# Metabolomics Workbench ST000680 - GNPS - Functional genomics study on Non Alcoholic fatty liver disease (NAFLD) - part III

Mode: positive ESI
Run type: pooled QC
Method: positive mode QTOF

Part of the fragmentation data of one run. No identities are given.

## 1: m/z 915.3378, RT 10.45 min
large: [915.3395, 610.8732, 611.8801]
small: [612.8875, 632.6328, 615.5338, 613.8903, 605.5400, 603.5350, 896.8858]

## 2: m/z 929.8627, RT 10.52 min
large: [605.5439, 606.5464, 604.5396, 629.5427, 630.5468, 912.8034, 628.5385]
small: [603.5341, 340.2937, 894.7949]

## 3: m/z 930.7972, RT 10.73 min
large: [631.5660, 603.5381, 606.5566, 607.5610, 630.5574, 605.5485, 913.8208, 629.5500]
small: [604.5424, 628.5428]

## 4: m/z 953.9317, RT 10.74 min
large: [630.5541, 936.8101, 603.5325, 629.5485, 604.5328, 654.5561, 655.5665, 631.5661, 937.8228]
small: [653.5483]

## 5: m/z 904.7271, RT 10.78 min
large: [605.5491, 603.5336, 577.5178, 631.5650]
small: [887.8088, 607.5352, 604.5497, 607.1609, 265.2520, 901.9450]

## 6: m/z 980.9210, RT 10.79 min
large: [681.5838, 603.5370, 963.8419, 629.5538, 655.5695, 657.5833]
small: [339.2908, 343.3001, 945.8341, 605.5513]

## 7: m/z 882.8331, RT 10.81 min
large: [882.8300]
small: [581.5367, 580.5355, 579.5298, 582.5521, 608.5639, 607.5623, 583.5487, 609.5564, 577.5142]

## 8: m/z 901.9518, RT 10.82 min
large: [603.5359, 602.5211, 604.5399, 601.5219, 578.5260]
small: [884.7888, 577.5204, 628.5368, 630.5557, 576.5089]

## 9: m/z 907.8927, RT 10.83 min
large: [607.5588, 606.5512, 608.5623, 605.5449, 604.5406]
small: [579.5275, 634.5786, 633.5735, 580.5314, 890.8173]

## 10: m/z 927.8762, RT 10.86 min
large: [604.5413, 603.5342, 628.5405, 910.8009]
small: [627.5334, 339.2888, 629.5506, 630.5538, 576.4967, 602.5327]

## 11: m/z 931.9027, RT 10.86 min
large: [632.5694, 631.5667, 604.5392, 606.5543, 603.5355, 630.5552, 605.5514, 914.8283, 629.5515]
small: [658.5869]

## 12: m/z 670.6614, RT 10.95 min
large: [370.3559, 371.3593, 369.3540]

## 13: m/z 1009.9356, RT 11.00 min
large: [992.8779, 710.6199, 686.6196, 632.5726, 709.6159]
small: [604.5410, 685.6152, 682.5876, 631.5688, 603.5372]

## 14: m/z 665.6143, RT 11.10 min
large: [665.6234]
small: [301.2912, 383.3780, 377.3407, 496.2665, 383.3564, 609.4067, 313.2868, 553.3522, 630.5344]

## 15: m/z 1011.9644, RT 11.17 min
large: [688.6354, 994.8943, 687.6312, 712.6342, 628.5406]
small: [711.6314, 660.6028, 627.5374, 656.5723, 714.6518]

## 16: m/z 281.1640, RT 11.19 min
large: [151.0276, 150.0256, 149.0228]
small: [281.1654, 207.0918, 206.0885, 121.0272]

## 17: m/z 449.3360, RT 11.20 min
large: [59.0617]
small: [231.9804, 102.1261]

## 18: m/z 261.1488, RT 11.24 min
large: [201.0623, 98.9757]
small: [99.9791, 159.0010, 107.0797]

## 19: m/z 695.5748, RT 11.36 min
large: [695.5754, 580.5399]
small: [370.3590, 369.3535, 579.5355, 678.5203]

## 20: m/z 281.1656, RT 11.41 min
large: [151.0281, 150.0256, 149.0227, 281.1670]
small: [207.0913, 206.0889]

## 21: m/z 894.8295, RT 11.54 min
large: [894.8303, 621.5630, 623.5797, 595.5474]
small: [649.5916, 369.3519, 877.7836, 509.4550, 593.5598, 607.5858]

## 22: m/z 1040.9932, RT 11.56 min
large: [741.6752, 715.6589, 629.5497, 1023.9329]
small: [713.6429, 687.6303, 657.5829, 603.5322, 743.6892, 631.5659]

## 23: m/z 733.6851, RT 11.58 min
large: [733.6897]
small: [369.3537, 184.0708, 367.3402, 445.4016, 593.5338, 185.0722, 301.2898, 287.2814, 257.2274]

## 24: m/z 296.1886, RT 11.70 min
large: [149.0231, 279.1600]
small: [205.0865]

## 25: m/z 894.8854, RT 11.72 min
large: [621.6188, 894.8790]
small: [551.5009, 595.5613, 593.5698]

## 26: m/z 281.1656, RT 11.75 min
large: [151.0273, 150.0255, 149.0225]
small: [281.1648, 207.0920, 206.0892, 205.0842]

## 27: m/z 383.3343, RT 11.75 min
large: [301.1419, 301.2906]
small: [313.2908, 189.1625, 175.1481, 365.3184, 95.0868, 133.1001, 81.0699, 219.2107]

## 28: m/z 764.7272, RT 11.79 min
large: [369.3504, 764.7313, 383.3709]
small: [381.3512, 102.1268, 623.5048, 367.3580, 287.2710, 313.2924, 579.5259]

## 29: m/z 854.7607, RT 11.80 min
large: [369.3546]
small: [580.5241, 553.5128, 852.8701, 750.9613]

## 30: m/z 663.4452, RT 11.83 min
large: [607.3922, 495.2657, 551.3258, 439.2004]
small: [551.3662, 646.5389, 628.5104, 340.2922]

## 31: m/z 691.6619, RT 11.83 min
large: [413.2657, 691.6592, 301.1413]

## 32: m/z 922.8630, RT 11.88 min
large: [922.8569, 623.5739, 649.5912]
small: [621.5638]

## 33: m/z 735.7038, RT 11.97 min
large: [735.7027, 369.3526]
small: [447.4184, 184.0727, 367.3645, 287.2680, 555.4959, 185.0765, 569.5264, 461.4203]

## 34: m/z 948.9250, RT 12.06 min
large: [675.6652, 649.5946, 649.6434]
small: [931.9092, 577.5186, 647.6364, 603.5366, 605.5562, 369.3497, 621.6118]

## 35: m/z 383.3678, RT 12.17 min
large: [383.3638, 301.1414]
small: [301.2881, 313.2855, 189.1626, 287.2708, 271.2390]

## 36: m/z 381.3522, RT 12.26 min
large: [102.1274, 103.1304, 381.3507]
small: [299.2725]

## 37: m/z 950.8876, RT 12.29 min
large: [649.5911, 651.6088]
small: [623.5783, 603.5371, 369.3524, 933.7803, 677.6367, 651.5342, 627.5496]

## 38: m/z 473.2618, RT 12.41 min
large: [473.2639, 413.2639]
small: [59.0620, 301.1431, 378.9254, 357.1430, 88.1144, 195.0599, 428.9666, 390.9848]

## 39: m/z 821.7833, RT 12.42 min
large: [550.4871, 522.4638, 549.4824, 521.4545, 576.5040, 548.4769]
small: [744.6191, 547.4762, 578.5173, 804.6752]

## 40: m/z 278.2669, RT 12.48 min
large: [149.0226, 158.0114, 205.0856]
small: [98.9748]

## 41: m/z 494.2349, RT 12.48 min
large: [476.2322, 494.2376, 102.1270]
small: [103.1305, 167.9908, 295.2243, 293.1841, 434.0980, 408.9821, 325.2276]
